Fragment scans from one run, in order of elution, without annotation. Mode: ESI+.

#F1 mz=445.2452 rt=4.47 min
429.0355,"1.00"
427.2750,"0.77"
409.3110,"0.20"
401.3170,"0.12"
385.2320,"0.15"
382.0918,"0.08"
381.3082,"0.09"
345.0530,"0.10"
323.3379,"0.10"
292.3449,"0.15"
271.0851,"0.22"
240.9712,"0.09"
178.9272,"0.16"
167.0123,"0.12"

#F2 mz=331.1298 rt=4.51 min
275.0075,"1.00"
231.0173,"0.41"
226.9781,"0.09"
180.9625,"0.06"
174.9498,"0.62"
100.9636,"0.04"
82.9959,"0.08"

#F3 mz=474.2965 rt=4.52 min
457.2224,"0.06"
456.3238,"0.11"
455.3402,"0.07"
439.1279,"0.04"
438.3870,"0.05"
437.3647,"0.11"
431.8012,"0.02"
418.2201,"0.02"
414.6994,"0.02"
399.2100,"0.03"
388.2301,"0.04"
387.1102,"1.00"

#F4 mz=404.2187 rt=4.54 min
388.0947,"0.08"
387.1500,"0.96"
386.3712,"1.00"
376.3040,"0.07"
372.2562,"0.10"
369.3140,"0.12"
351.2098,"0.10"
348.6720,"0.34"
346.0408,"0.24"
341.3283,"0.07"
287.1248,"0.09"
269.2722,"0.09"
231.2132,"0.11"
163.1330,"0.07"

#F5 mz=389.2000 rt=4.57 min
389.1985,"0.15"
333.1357,"1.00"
332.1335,"0.29"
331.1314,"0.02"
277.0729,"0.06"
276.0714,"0.04"
233.0833,"0.03"
232.0818,"0.03"
231.0777,"0.03"
177.0202,"0.04"
176.0190,"0.04"
175.0152,"0.06"

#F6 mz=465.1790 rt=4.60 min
447.2728,"0.03"
433.0612,"1.00"
409.0274,"0.30"
387.0601,"0.65"
376.9797,"0.03"
331.0706,"0.04"

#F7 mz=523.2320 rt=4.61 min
507.4770,"0.02"
506.3754,"0.04"
505.3331,"0.06"
485.1656,"0.03"
465.2554,"1.00"
463.1789,"0.08"
429.1677,"0.03"
416.1887,"0.02"
377.3318,"0.03"
347.4183,"0.03"
339.2415,"0.03"
330.2885,"0.03"
280.3129,"0.06"
267.1561,"0.02"

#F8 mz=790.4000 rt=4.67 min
773.5140,"1.00"
772.2397,"0.22"
733.3639,"0.07"
730.4854,"0.10"
705.1339,"0.10"
693.0615,"0.12"
692.2230,"0.11"
669.1709,"0.08"
605.4608,"0.09"
407.3177,"0.08"
404.8513,"0.20"
342.6613,"0.10"
299.2585,"0.07"
291.2617,"0.08"

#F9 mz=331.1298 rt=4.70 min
301.1542,"0.02"
275.0574,"1.00"
231.0426,"0.43"
227.0473,"0.10"
180.9398,"0.07"
174.9562,"0.67"
101.0853,"0.05"
83.0337,"0.07"

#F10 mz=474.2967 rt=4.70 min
456.3905,"0.11"
455.4534,"0.08"
439.4200,"0.02"
431.4714,"0.03"
430.4428,"0.04"
427.3646,"0.06"
418.2500,"0.03"
414.2471,"0.02"
413.3915,"0.05"
396.2842,"0.03"
388.3549,"0.05"
387.1581,"1.00"
349.3895,"0.03"

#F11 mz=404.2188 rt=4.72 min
387.2295,"0.43"
386.3787,"1.00"
385.2401,"0.22"
351.2840,"0.14"
349.1451,"0.15"
347.3921,"0.19"
344.2874,"0.26"
334.3294,"0.18"
333.3661,"0.12"
306.9896,"0.17"
262.1729,"0.11"
261.2398,"0.15"
239.2713,"0.10"
175.0934,"0.10"

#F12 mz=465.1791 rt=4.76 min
447.2687,"0.11"
433.1286,"1.00"
415.1544,"0.08"
409.0977,"0.30"
387.1803,"0.86"
377.2030,"0.02"
369.2149,"0.09"
331.2332,"0.04"

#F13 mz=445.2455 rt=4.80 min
436.7259,"0.28"
428.9951,"0.43"
427.7376,"0.12"
427.0977,"1.00"
409.2760,"0.46"
401.2488,"0.15"
399.3605,"0.55"
389.0706,"0.20"
385.4510,"0.38"
343.0627,"0.11"
331.0649,"0.11"
268.2946,"0.12"
260.9886,"0.13"
221.0846,"0.16"

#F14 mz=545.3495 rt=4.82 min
528.3152,"0.19"
527.2413,"1.00"
513.3165,"0.42"
508.9470,"0.16"
489.2281,"0.17"
486.9994,"0.30"
485.0505,"0.53"
471.7249,"0.14"
450.0502,"0.13"
425.4379,"0.16"
423.2574,"0.17"
377.1094,"0.12"
371.2809,"0.12"
139.1213,"0.13"

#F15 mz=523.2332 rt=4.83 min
505.3242,"0.15"
504.3944,"0.23"
487.3872,"0.06"
486.3976,"0.05"
468.4357,"0.04"
465.1530,"1.00"
463.1689,"0.07"
425.0507,"0.04"
349.3060,"0.05"
348.2723,"0.25"
347.2569,"0.11"
280.2350,"0.06"
279.3163,"0.05"
207.1521,"0.03"

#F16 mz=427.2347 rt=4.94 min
427.2312,"0.06"
409.3162,"0.04"
328.8339,"1.00"
306.8507,"0.11"
288.8613,"0.03"
268.2502,"0.03"
226.8857,"0.09"
217.2623,"0.03"
164.9291,"0.03"
129.0539,"0.04"
111.0441,"0.08"
101.0593,"0.04"

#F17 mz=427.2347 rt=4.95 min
410.3863,"0.17"
409.2457,"1.00"
391.4689,"0.24"
367.1655,"0.15"
343.1526,"0.10"
339.2727,"0.09"
328.8096,"0.39"
315.2463,"0.12"
287.1810,"0.20"
269.1215,"0.87"
255.1938,"0.09"
203.0182,"0.11"
129.0232,"0.18"
110.9935,"0.11"

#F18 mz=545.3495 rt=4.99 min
527.4742,"0.65"
526.3888,"0.34"
513.2642,"0.16"
489.1323,"0.21"
487.2170,"0.23"
485.3991,"0.16"
450.1447,"1.00"
449.1039,"0.20"
447.0539,"0.28"
433.2361,"0.19"
394.2251,"0.36"
393.3644,"0.22"
379.3162,"0.19"
377.2591,"0.17"

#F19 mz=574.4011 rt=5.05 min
565.7869,"1.00"
557.4149,"0.49"
556.4138,"0.93"
555.4064,"0.45"
541.7331,"0.24"
539.2982,"0.26"
517.2670,"0.23"
516.3363,"0.20"
489.3199,"0.29"
488.5202,"0.16"
487.1459,"0.51"
477.1920,"0.24"
475.6715,"0.20"
187.9220,"0.22"

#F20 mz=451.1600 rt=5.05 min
451.1641,"0.45"
433.1539,"0.54"
395.1013,"0.90"
387.1932,"0.59"
377.0913,"0.41"
369.1824,"0.09"
339.0391,"0.12"
331.1302,"1.00"
321.0286,"0.06"
313.1198,"0.05"
275.0678,"0.04"
231.0782,"0.08"
175.0153,"0.06"
165.0311,"0.16"

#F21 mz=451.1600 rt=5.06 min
433.0823,"0.61"
432.4618,"0.03"
395.0190,"1.00"
394.1338,"0.09"
387.1050,"0.68"
377.0088,"0.02"
331.0650,"0.05"

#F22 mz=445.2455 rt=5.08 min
436.7504,"0.07"
429.1272,"0.90"
428.3546,"0.21"
427.1972,"1.00"
417.2656,"0.06"
409.2129,"0.22"
399.3955,"0.08"
389.0469,"0.16"
385.1689,"0.27"
347.0709,"0.07"
343.1712,"0.11"
333.1480,"0.09"
263.2392,"0.06"
249.2130,"0.07"

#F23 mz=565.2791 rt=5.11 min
509.2170,"0.30"
451.1649,"1.00"
433.1580,"0.17"
395.1014,"0.12"
387.1939,"0.10"
284.8257,"0.06"
250.2750,"0.05"
222.9773,"0.07"
218.8776,"0.05"
152.0113,"0.05"
138.1077,"0.05"

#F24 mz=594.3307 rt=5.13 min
511.2825,"0.07"
451.1640,"1.00"
395.1001,"0.16"
387.1946,"0.14"
375.1569,"0.08"
314.6635,"0.07"
289.0550,"0.06"
279.2530,"0.08"
263.2916,"0.07"
239.8026,"0.07"
131.9513,"0.07"
130.9747,"0.07"
118.0797,"0.07"
102.1276,"0.28"

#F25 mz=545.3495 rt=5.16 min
543.1251,"0.12"
527.2974,"1.00"
517.4474,"0.10"
489.1561,"0.96"
485.3444,"0.11"
450.2420,"0.31"
449.2001,"0.11"
402.2915,"0.12"
387.3622,"0.17"
371.1794,"0.26"
369.2573,"0.13"
357.2917,"0.14"
335.2976,"0.23"
317.2683,"0.24"

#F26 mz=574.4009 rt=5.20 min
565.2223,"0.51"
557.4955,"0.57"
556.5999,"1.00"
555.4977,"0.25"
538.5912,"0.18"
489.1514,"0.21"
488.3377,"0.41"
487.2820,"0.62"
449.1610,"0.15"
438.0875,"0.14"
431.1777,"0.38"
337.0529,"0.16"
327.3564,"0.16"
299.3400,"0.14"

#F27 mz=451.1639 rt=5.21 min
433.0856,"0.38"
432.4330,"0.02"
395.0061,"1.00"
387.1130,"0.43"
331.0505,"0.03"

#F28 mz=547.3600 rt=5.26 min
538.5576,"0.14"
530.2115,"0.32"
529.3373,"0.82"
528.7017,"0.12"
515.3061,"0.17"
491.0214,"0.15"
488.2483,"0.10"
487.1647,"1.00"
448.9906,"0.13"
386.9259,"0.08"
362.1888,"0.36"
361.2201,"0.12"
323.1014,"0.09"
284.8667,"0.11"

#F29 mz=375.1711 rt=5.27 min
375.1721,"0.62"
319.1092,"1.00"
263.0468,"0.46"

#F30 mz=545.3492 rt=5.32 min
536.6177,"0.58"
527.2289,"0.56"
513.2720,"0.89"
488.9800,"1.00"
486.6552,"0.26"
485.0096,"0.35"
405.3332,"0.29"
365.3380,"0.31"
339.1310,"0.26"
335.1845,"0.33"
321.8266,"0.38"
226.0179,"0.55"
209.1037,"0.79"
172.9783,"0.30"

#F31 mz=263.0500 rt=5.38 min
245.2715,"1.00"
227.2172,"0.05"
219.0291,"0.05"
205.2177,"0.07"
203.0747,"0.06"
183.1481,"0.07"
164.9654,"0.06"
163.1180,"0.06"
161.1082,"0.06"
149.1838,"0.06"
135.0342,"0.06"
123.0513,"0.08"
105.0868,"0.06"
95.1121,"0.07"

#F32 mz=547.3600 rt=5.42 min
538.9882,"0.13"
530.2920,"0.54"
529.3068,"0.92"
528.4144,"0.09"
515.3596,"0.21"
511.3381,"0.06"
497.3261,"0.10"
488.2037,"0.26"
487.2164,"1.00"
449.1556,"0.20"
431.2730,"0.14"
415.2279,"0.07"
341.2446,"0.05"
284.7425,"0.09"

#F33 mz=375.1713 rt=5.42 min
375.1721,"0.63"
319.1091,"1.00"
263.0467,"0.46"

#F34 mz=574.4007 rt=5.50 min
564.7708,"0.25"
557.4316,"0.53"
556.4426,"0.41"
555.4567,"0.25"
538.3134,"0.46"
521.2330,"0.19"
516.3790,"0.26"
514.4313,"0.17"
511.2533,"0.20"
496.5141,"0.18"
488.2462,"0.50"
487.3764,"1.00"
337.2571,"0.33"
127.0220,"0.22"

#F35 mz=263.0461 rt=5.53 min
245.1534,"1.00"
219.1996,"0.06"
205.1814,"0.04"
203.1216,"0.19"
184.8723,"0.06"
183.0963,"0.04"
165.0685,"0.11"
163.0166,"0.07"
161.1308,"0.08"
149.0774,"0.05"
137.0892,"0.04"
123.0593,"0.05"
121.0938,"0.04"
109.0868,"0.04"

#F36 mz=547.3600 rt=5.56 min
530.2899,"0.48"
529.3116,"0.75"
515.3979,"0.16"
511.1917,"0.06"
505.5375,"0.04"
489.1451,"0.07"
488.2356,"0.15"
487.1635,"1.00"
475.0313,"0.06"
459.2204,"0.05"
448.8018,"0.09"
435.3091,"0.07"
431.2771,"0.06"
411.1918,"0.05"

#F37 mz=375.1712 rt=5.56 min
375.1721,"0.63"
319.1091,"1.00"
263.0467,"0.46"

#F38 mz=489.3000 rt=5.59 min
433.2412,"0.20"
432.2375,"0.06"
409.8056,"0.06"
391.7950,"0.08"
377.1783,"1.00"
376.1752,"0.68"
375.1723,"0.10"
321.1154,"0.12"
320.1128,"0.12"
319.1095,"0.04"

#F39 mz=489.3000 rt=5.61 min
471.3438,"0.02"
433.2205,"1.00"
432.2705,"0.32"
431.2459,"0.03"
377.1842,"0.14"
376.1541,"0.07"

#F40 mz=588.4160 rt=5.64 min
571.3698,"0.32"
570.4225,"1.00"
556.2478,"0.12"
553.2069,"0.13"
552.4935,"0.11"
531.3029,"0.21"
529.1735,"0.47"
528.3347,"0.17"
525.2415,"0.14"
489.1197,"0.22"
487.1314,"0.17"
458.2068,"0.16"
411.2103,"0.19"
241.0754,"0.12"

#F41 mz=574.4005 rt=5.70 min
565.1290,"0.13"
556.2377,"0.77"
541.3606,"0.14"
538.6812,"0.23"
520.6035,"0.17"
516.1984,"0.18"
513.0522,"0.12"
493.4483,"0.20"
488.3323,"0.22"
487.1919,"1.00"
406.1482,"0.11"
366.1111,"0.14"
173.0065,"0.12"
134.1107,"0.13"

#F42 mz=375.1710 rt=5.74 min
375.1721,"0.62"
319.1091,"1.00"
263.0467,"0.45"

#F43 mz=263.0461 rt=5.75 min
263.0444,"0.19"
246.1116,"0.07"
245.1245,"1.00"
205.1554,"0.06"
203.1085,"0.05"
189.1859,"0.04"
179.1711,"0.06"
175.2158,"0.06"
165.0897,"0.08"
161.0842,"0.04"
137.1359,"0.05"
135.0056,"0.13"
127.0692,"0.04"
123.1391,"0.07"

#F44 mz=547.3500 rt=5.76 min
538.5105,"0.28"
530.3739,"0.89"
529.3690,"0.47"
515.3698,"0.19"
511.3763,"0.13"
488.3517,"0.26"
487.1564,"1.00"
483.6728,"0.08"
448.9010,"0.09"
431.1627,"0.09"
389.1798,"0.07"
386.7468,"0.08"
339.2481,"0.07"
285.0330,"0.09"

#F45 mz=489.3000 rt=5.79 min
433.2408,"0.20"
432.2370,"0.05"
391.7955,"0.05"
377.1781,"1.00"
376.1754,"0.67"
375.1730,"0.11"
321.1152,"0.13"
320.1128,"0.13"
319.1097,"0.03"
209.1149,"0.03"

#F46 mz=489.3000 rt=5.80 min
489.3054,"0.02"
433.1765,"1.00"
432.2381,"0.34"
431.3159,"0.03"
377.1207,"0.13"
376.1331,"0.08"

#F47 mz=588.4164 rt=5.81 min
571.1976,"0.23"
570.2767,"1.00"
556.3866,"0.18"
553.2252,"0.13"
552.2852,"0.13"
550.3775,"0.12"
531.2587,"0.08"
529.2274,"0.57"
528.0316,"0.20"
516.6744,"0.10"
503.1336,"0.26"
490.0103,"0.19"
487.3926,"0.15"
171.0004,"0.09"

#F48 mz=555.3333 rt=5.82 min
547.2364,"0.08"
546.6356,"0.20"
538.3692,"0.20"
537.4117,"1.00"
536.4596,"0.17"
525.3730,"0.07"
523.3494,"0.10"
519.3653,"0.18"
497.2613,"0.15"
495.2881,"0.12"
487.2904,"0.19"
457.1165,"0.16"
425.2901,"0.07"
367.3768,"0.10"

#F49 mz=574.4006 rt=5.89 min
556.5019,"0.81"
555.2852,"1.00"
537.1494,"0.38"
529.6133,"0.41"
528.2503,"0.48"
488.2645,"0.34"
487.2577,"0.90"
452.4490,"0.69"
451.4103,"0.51"
423.2714,"0.46"
411.3564,"0.33"
378.4361,"0.42"
369.2414,"0.36"
139.1573,"0.81"

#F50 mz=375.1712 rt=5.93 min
375.1722,"0.41"
319.1092,"1.00"
263.0467,"0.71"

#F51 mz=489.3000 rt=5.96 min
433.2409,"0.23"
432.2394,"0.05"
431.2242,"0.03"
377.1782,"1.00"
376.1754,"0.62"
375.1740,"0.09"
346.1042,"0.02"
321.1154,"0.15"
320.1118,"0.13"
319.1051,"0.05"
316.7551,"0.02"
298.9480,"0.02"
205.9910,"0.02"

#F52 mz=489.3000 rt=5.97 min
433.1626,"1.00"
432.2125,"0.32"
431.2477,"0.04"
377.1011,"0.12"
376.1129,"0.08"

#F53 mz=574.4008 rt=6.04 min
557.4869,"0.29"
556.6902,"0.47"
555.5116,"0.27"
529.3035,"0.18"
488.3706,"0.21"
487.4095,"1.00"
485.7365,"0.14"
482.4254,"0.11"
458.3353,"0.14"
444.2572,"0.09"
431.3403,"0.34"
375.0824,"0.31"
295.8374,"0.13"
197.0354,"0.11"

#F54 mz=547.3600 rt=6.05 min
538.2101,"0.29"
530.3732,"0.60"
529.3871,"0.61"
528.3708,"0.08"
515.3778,"0.32"
511.4135,"0.08"
504.2202,"0.13"
488.3806,"0.32"
487.3513,"1.00"
486.4321,"0.14"
459.3545,"0.13"
435.3051,"0.07"
433.4080,"0.24"
357.2473,"0.06"

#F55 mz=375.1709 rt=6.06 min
375.1721,"0.62"
319.1092,"1.00"
263.0467,"0.44"

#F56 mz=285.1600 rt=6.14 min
276.9556,"0.21"
229.0988,"1.00"
196.9137,"0.20"
173.0349,"0.49"
164.9290,"0.41"
90.0520,"0.20"

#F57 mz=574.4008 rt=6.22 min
555.4319,"1.00"
539.6832,"0.51"
457.2272,"0.73"
389.1595,"0.45"
387.3087,"0.44"
377.1934,"0.81"
375.1753,"0.59"
247.7972,"0.42"
231.2473,"0.54"
104.1056,"0.62"

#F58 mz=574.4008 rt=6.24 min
557.2792,"0.47"
556.4054,"1.00"
555.3519,"0.99"
542.4739,"0.14"
537.4012,"0.15"
523.3736,"0.14"
516.3425,"0.47"
515.1628,"0.29"
514.2177,"0.19"
511.3942,"0.14"
487.4045,"0.23"
448.2170,"0.15"
389.2461,"0.70"
375.0565,"0.21"

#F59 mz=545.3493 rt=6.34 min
536.4136,"0.13"
528.2274,"0.16"
527.3514,"1.00"
526.3987,"0.29"
513.4072,"0.08"
509.3694,"0.20"
485.3359,"0.16"
484.5213,"0.09"
467.2583,"0.11"
447.2925,"0.08"
341.2415,"0.08"
328.7299,"0.08"
215.1788,"0.10"
184.0657,"0.64"

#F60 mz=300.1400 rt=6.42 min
297.1502,"0.22"
283.1221,"1.00"
282.2119,"0.61"
272.1908,"0.31"
265.0322,"0.13"
264.3207,"0.35"
246.1342,"0.12"
241.9476,"0.15"
240.1247,"0.17"
214.9500,"0.11"
212.0956,"0.17"
194.0849,"0.11"
170.9441,"0.12"
98.9296,"0.09"

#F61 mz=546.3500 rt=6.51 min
546.3461,"0.07"
528.3360,"0.04"
186.0776,"0.24"
185.0768,"0.35"
184.0731,"1.00"
104.1067,"0.04"

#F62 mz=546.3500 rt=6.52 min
529.2914,"0.13"
528.2883,"0.93"
527.2969,"0.50"
526.2754,"0.03"
185.9937,"0.19"
185.0021,"0.34"
184.0094,"1.00"
124.8980,"0.02"

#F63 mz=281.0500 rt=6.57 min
263.1593,"1.00"
262.1149,"0.13"
253.1679,"0.16"
245.1400,"0.41"
237.9922,"0.07"
221.2184,"0.06"
207.0671,"0.38"
206.0315,"0.18"
205.0069,"0.14"
167.1755,"0.07"
149.0698,"0.12"
135.1177,"0.08"
107.1175,"0.05"
97.1166,"0.05"

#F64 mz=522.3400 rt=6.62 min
522.3444,"0.02"
504.3362,"0.04"
186.0776,"0.28"
185.0768,"0.38"
184.0732,"1.00"
104.1068,"0.03"

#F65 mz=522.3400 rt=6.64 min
504.2390,"1.00"
503.2726,"0.09"
502.2756,"0.04"
486.2988,"0.03"
485.3008,"0.02"
185.9974,"0.24"
184.9752,"0.33"
183.9577,"0.75"

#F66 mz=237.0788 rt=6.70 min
219.0590,"1.00"
218.0893,"0.18"
209.1017,"0.20"
201.0958,"0.11"
191.1854,"0.22"
179.0514,"0.11"
175.2250,"0.04"
171.0999,"0.10"
163.0988,"0.06"
158.8994,"0.12"
123.1107,"0.05"
111.0102,"0.06"
105.0105,"0.06"
104.0369,"0.37"

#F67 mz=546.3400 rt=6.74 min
546.3456,"0.18"
528.3353,"0.09"
503.2152,"0.03"
485.2043,"0.07"
186.0777,"0.25"
185.0768,"0.36"
184.0732,"1.00"
167.9799,"0.06"
105.1100,"0.13"
104.1068,"0.40"

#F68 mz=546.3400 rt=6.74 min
529.2515,"0.39"
528.2584,"1.00"
527.2885,"0.48"
526.3106,"0.04"
485.1170,"0.05"
185.9885,"0.04"
184.9838,"0.09"
183.9624,"0.25"

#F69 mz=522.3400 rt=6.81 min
522.3452,"0.29"
504.3344,"0.12"
186.0775,"0.27"
185.0768,"0.39"
184.0731,"1.00"
124.9997,"0.02"
105.1100,"0.14"
104.1067,"0.43"

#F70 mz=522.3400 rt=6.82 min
504.3285,"1.00"
503.3651,"0.22"
502.3609,"0.04"
186.0659,"0.06"
185.0616,"0.09"
184.0396,"0.22"

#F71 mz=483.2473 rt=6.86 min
483.2479,"1.00"
465.3176,"0.04"
464.3132,"0.07"
439.2227,"0.04"
337.2739,"0.18"
299.2580,"0.03"
258.1103,"0.02"
185.0770,"0.08"
184.0732,"1.00"
146.9818,"0.32"
105.1100,"0.03"
104.1068,"0.38"

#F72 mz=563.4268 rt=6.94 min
563.4282,"0.29"
339.2504,"1.00"
247.1669,"0.10"

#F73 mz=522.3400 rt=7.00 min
522.3450,"0.58"
504.3356,"0.15"
461.2038,"0.46"
186.0775,"0.28"
185.0768,"0.39"
184.0732,"1.00"
167.9796,"0.10"
105.1100,"0.15"
104.1068,"0.46"

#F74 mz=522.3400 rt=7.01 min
504.2715,"1.00"
502.3022,"0.04"
486.3660,"0.03"
461.1709,"0.36"
186.0486,"0.05"
185.0065,"0.06"
184.0309,"0.13"

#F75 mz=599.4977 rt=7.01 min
512.8058,"0.10"
474.1177,"0.09"
375.1824,"0.45"
359.8759,"0.10"
319.2190,"0.17"
280.9610,"0.08"
273.1800,"1.00"
227.0681,"0.11"
188.8678,"0.08"
185.8459,"0.09"
174.8795,"0.10"
171.0790,"0.08"
159.0994,"0.10"
104.1063,"0.10"

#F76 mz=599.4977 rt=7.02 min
582.4500,"0.25"
581.4528,"1.00"
580.4736,"0.26"
567.3809,"0.23"
563.4438,"0.16"
543.2286,"0.39"
542.5129,"0.22"
539.4030,"0.15"
538.0977,"0.22"
517.3331,"0.16"
514.2435,"0.11"
462.7523,"0.16"
375.1494,"0.68"
273.2383,"0.21"

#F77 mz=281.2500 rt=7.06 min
263.2441,"1.00"
245.3016,"0.39"
235.2984,"0.09"
221.1689,"0.06"
211.1693,"0.04"
207.1211,"0.08"
197.0488,"0.08"
193.2035,"0.06"
179.1008,"0.08"
165.1636,"0.07"
155.0971,"0.14"
125.0696,"0.05"
111.1132,"0.06"
97.1041,"0.05"

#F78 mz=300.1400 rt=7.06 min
283.0231,"0.15"
282.2430,"1.00"
265.2803,"0.27"
264.1966,"0.68"
241.2792,"0.06"
240.1768,"0.07"
238.7858,"0.06"
236.1290,"0.14"
225.1818,"0.15"
212.0246,"0.07"
211.0410,"0.07"
199.0176,"0.08"
198.1052,"0.09"
170.1773,"0.12"

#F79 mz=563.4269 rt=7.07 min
563.4281,"0.25"
339.2504,"1.00"
247.1668,"0.10"

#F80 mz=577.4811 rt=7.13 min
577.4868,"0.52"
559.4724,"0.24"
541.4608,"0.16"
263.2371,"0.14"
245.2263,"0.14"
165.1274,"0.74"
147.1168,"1.00"
139.1118,"0.12"
123.1167,"0.32"
121.1011,"0.19"
119.0854,"0.11"
105.0697,"0.12"
97.1009,"0.12"
95.0852,"0.13"

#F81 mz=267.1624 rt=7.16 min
249.1150,"1.00"
235.2021,"0.10"
231.1614,"0.14"
211.0303,"0.21"
209.1957,"0.22"
207.1296,"0.16"
203.1836,"0.08"
179.1228,"0.12"
176.1682,"0.09"
168.9922,"0.34"
151.0888,"0.08"
139.0739,"0.07"
123.0505,"0.19"
109.1085,"0.08"

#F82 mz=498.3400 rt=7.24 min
498.3435,"0.04"
480.3347,"0.03"
186.0776,"0.32"
185.0769,"0.43"
184.0733,"1.00"
104.1069,"0.04"

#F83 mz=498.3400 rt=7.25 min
480.2652,"1.00"
479.2849,"0.30"
478.3417,"0.05"
186.0008,"0.25"
185.0039,"0.37"
183.9870,"0.86"

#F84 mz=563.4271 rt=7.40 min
545.4055,"0.02"
339.2094,"1.00"
283.1442,"0.11"

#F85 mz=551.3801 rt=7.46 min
551.3812,"0.22"
492.3077,"0.98"
491.3020,"0.02"
368.3150,"0.06"
346.3329,"0.55"
146.9817,"1.00"

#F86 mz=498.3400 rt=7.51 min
498.3453,"0.30"
480.3350,"0.11"
315.2794,"0.02"
186.0775,"0.29"
185.0768,"0.40"
184.0732,"1.00"
105.1100,"0.14"
104.1068,"0.42"

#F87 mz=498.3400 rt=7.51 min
480.2877,"1.00"
479.3032,"0.71"
478.3124,"0.05"
185.9922,"0.06"
185.0008,"0.12"
184.0044,"0.30"
105.0491,"0.03"
104.0234,"0.08"

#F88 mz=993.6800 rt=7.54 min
498.3452,"0.38"
497.3429,"0.58"
496.3400,"0.40"
480.3351,"0.07"
479.3327,"0.10"
478.3297,"0.08"
258.1105,"0.03"
186.0777,"0.06"
185.0768,"0.20"
184.0732,"1.00"
124.9997,"0.03"
105.1101,"0.10"
104.1068,"0.61"

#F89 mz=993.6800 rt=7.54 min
934.5098,"0.02"
601.3693,"0.28"
600.3824,"0.30"
599.3646,"0.15"
512.2916,"0.04"
511.2984,"0.08"
510.2997,"0.05"
498.2712,"0.69"
497.2831,"1.00"
496.3022,"0.77"
480.3130,"0.10"
479.2906,"0.19"
478.2713,"0.15"

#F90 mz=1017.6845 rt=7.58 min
522.3556,"0.05"
496.3398,"0.23"
478.3294,"0.04"
184.0732,"1.00"
124.9997,"0.03"
104.1068,"0.16"

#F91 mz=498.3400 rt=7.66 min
498.3451,"0.21"
480.3346,"0.09"
315.2805,"0.03"
186.0776,"0.31"
185.0769,"0.42"
184.0732,"1.00"
105.1101,"0.15"
104.1068,"0.45"

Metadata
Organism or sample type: Homo sapiens
MS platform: LTQ Velos ETD
Method: LC-MS/MS lipidomics, positive mode
Clinical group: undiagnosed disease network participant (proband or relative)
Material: blood plasma
Project: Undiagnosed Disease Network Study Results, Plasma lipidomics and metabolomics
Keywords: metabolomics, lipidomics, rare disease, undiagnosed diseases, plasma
